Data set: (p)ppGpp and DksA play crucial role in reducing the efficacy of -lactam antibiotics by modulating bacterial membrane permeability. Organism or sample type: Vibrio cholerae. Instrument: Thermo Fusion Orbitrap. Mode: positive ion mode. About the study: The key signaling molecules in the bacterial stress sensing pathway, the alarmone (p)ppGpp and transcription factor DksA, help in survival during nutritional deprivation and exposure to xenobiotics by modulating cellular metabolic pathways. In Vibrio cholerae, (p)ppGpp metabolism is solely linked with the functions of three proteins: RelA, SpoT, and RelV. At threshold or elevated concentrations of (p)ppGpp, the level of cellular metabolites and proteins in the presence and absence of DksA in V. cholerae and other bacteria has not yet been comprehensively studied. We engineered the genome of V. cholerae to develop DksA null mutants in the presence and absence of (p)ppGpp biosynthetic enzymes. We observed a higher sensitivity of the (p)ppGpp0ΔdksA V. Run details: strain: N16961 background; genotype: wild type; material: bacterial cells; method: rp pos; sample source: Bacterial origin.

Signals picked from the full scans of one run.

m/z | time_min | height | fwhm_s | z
162.950 | 11.93 | 1.3e4 | 26 | -
216.129 | 11.93 | 1.1e4 | 55 | -
70.981 | 11.96 | 4.6e4 | 44 | -
177.007 | 11.96 | 4.2e4 | 42 | -
174.976 | 11.96 | 4.0e4 | 37 | -
113.019 | 11.96 | 3.1e4 | 39 | -
277.096 | 11.96 | 2.3e4 | 48 | -
88.953 | 11.96 | 2.3e4 | 39 | -
345.195 | 11.96 | 2.0e4 | 33 | -
181.002 | 11.96 | 2.0e4 | 46 | -
144.981 | 11.96 | 1.7e4 | 33 | -
203.059 | 11.96 | 1.3e4 | 40 | -
163.988 | 11.96 | 1.3e4 | 55 | -
207.063 | 11.96 | 1.2e4 | 48 | -
142.035 | 11.96 | 1.2e4 | 60 | -
107.002 | 11.96 | 1.1e4 | 28 | -
220.935 | 11.96 | 1.1e4 | 39 | -
306.243 | 11.96 | 8.5e3 | 58 | -
336.931 | 11.96 | 6.2e3 | 16 | -
153.005 | 11.99 | 2.8e4 | 39 | -
176.974 | 11.99 | 2.8e4 | 35 | -
342.065 | 11.99 | 2.5e4 | 26 | -
342.316 | 11.99 | 2.2e4 | 14 | -
159.982 | 11.99 | 1.8e4 | 76 | -
455.417 | 11.99 | 1.8e4 | 32 | -
237.182 | 11.99 | 1.8e4 | 79 | -
165.089 | 11.99 | 1.5e4 | 46 | -
121.989 | 11.99 | 1.4e4 | 19 | -
232.928 | 11.99 | 1.3e4 | 25 | -
198.044 | 11.99 | 1.3e4 | 26 | -
224.966 | 11.99 | 1.2e4 | 28 | -
325.135 | 11.99 | 1.1e4 | 25 | -
192.008 | 11.99 | 1.1e4 | 56 | -
151.975 | 11.99 | 1.0e4 | 99 | -
130.924 | 11.99 | 8.1e3 | 11 | -
163.028 | 11.99 | 8.0e3 | 16 | -
138.055 | 11.99 | 6.7e3 | 23 | -
158.963 | 12.02 | 4.5e4 | 33 | -
103.007 | 12.02 | 3.1e4 | 40 | -
136.004 | 12.02 | 3.0e4 | 40 | -
140.032 | 12.02 | 2.9e4 | 55 | -
118.990 | 12.02 | 2.1e4 | 48 | -
121.017 | 12.02 | 2.0e4 | 30 | -
138.989 | 12.02 | 2.0e4 | 46 | -
85.963 | 12.02 | 1.1e4 | 30 | -
482.324 | 12.02 | 9.6e3 | 11 | -
237.146 | 12.02 | 8.4e3 | 14 | -
164.947 | 12.02 | 8.0e3 | 18 | -
160.960 | 12.05 | 2.5e4 | 37 | -
141.091 | 12.05 | 1.8e4 | 37 | -
327.008 | 12.05 | 7.1e3 | 9 | -
398.241 | 12.08 | 3.1e4 | 25 | -
256.079 | 12.08 | 2.5e4 | 48 | -
217.038 | 12.08 | 1.4e4 | 42 | -
185.081 | 12.08 | 1.3e4 | 28 | -
332.331 | 12.08 | 1.0e4 | 23 | -
212.053 | 12.08 | 9.8e3 | 37 | -
301.237 | 12.08 | 7.4e3 | 30 | -
169.047 | 12.08 | 6.3e3 | 12 | -
255.136 | 12.10 | 1.2e4 | 42 | -
187.001 | 12.10 | 1.0e4 | 21 | -
243.195 | 12.10 | 8.2e3 | 71 | -
149.972 | 12.10 | 7.1e3 | 14 | -
137.058 | 12.10 | 6.6e3 | 14 | -
215.066 | 12.10 | 6.0e3 | 9 | -
313.214 | 12.13 | 2.3e4 | 42 | -
298.954 | 12.13 | 1.6e4 | 21 | 3
107.967 | 12.13 | 1.2e4 | 65 | -
198.037 | 12.13 | 1.2e4 | 37 | -
271.033 | 12.13 | 1.2e4 | 30 | -
207.136 | 12.13 | 7.8e3 | 19 | -
277.214 | 12.13 | 7.1e3 | 25 | -
197.190 | 12.13 | 6.7e3 | 14 | -
325.178 | 12.16 | 1.5e4 | 30 | -
171.101 | 12.16 | 1.1e4 | 19 | -
163.995 | 12.16 | 8.2e3 | 21 | -
317.115 | 12.16 | 8.0e3 | 23 | -
255.172 | 12.19 | 3.2e4 | 56 | -
376.260 | 12.19 | 2.2e4 | 69 | -
393.286 | 12.19 | 1.2e4 | 21 | -
195.100 | 12.19 | 8.7e3 | 62 | -
117.074 | 12.19 | 8.1e3 | 46 | -
241.205 | 12.22 | 1.4e4 | 85 | -
150.006 | 12.25 | 2.4e4 | 51 | -
299.198 | 12.25 | 1.5e4 | 46 | -
129.054 | 12.25 | 8.1e3 | 18 | -
149.096 | 12.25 | 7.9e3 | 18 | -
521.136 | 12.25 | 7.4e3 | 21 | -
156.033 | 12.25 | 6.3e3 | 11 | -
182.032 | 12.25 | 5.5e3 | 16 | -
135.023 | 12.28 | 4.4e4 | 51 | -
139.055 | 12.28 | 2.4e4 | 44 | -
213.001 | 12.28 | 1.6e4 | 48 | -
175.988 | 12.28 | 1.1e4 | 34 | -
197.117 | 12.28 | 8.6e3 | 32 | -
226.159 | 12.28 | 8.2e3 | 25 | -
305.252 | 12.28 | 7.3e3 | 39 | -
217.032 | 12.31 | 1.2e4 | 44 | -
115.112 | 12.31 | 7.6e3 | 11 | -
479.144 | 12.31 | 7.0e3 | 16 | -
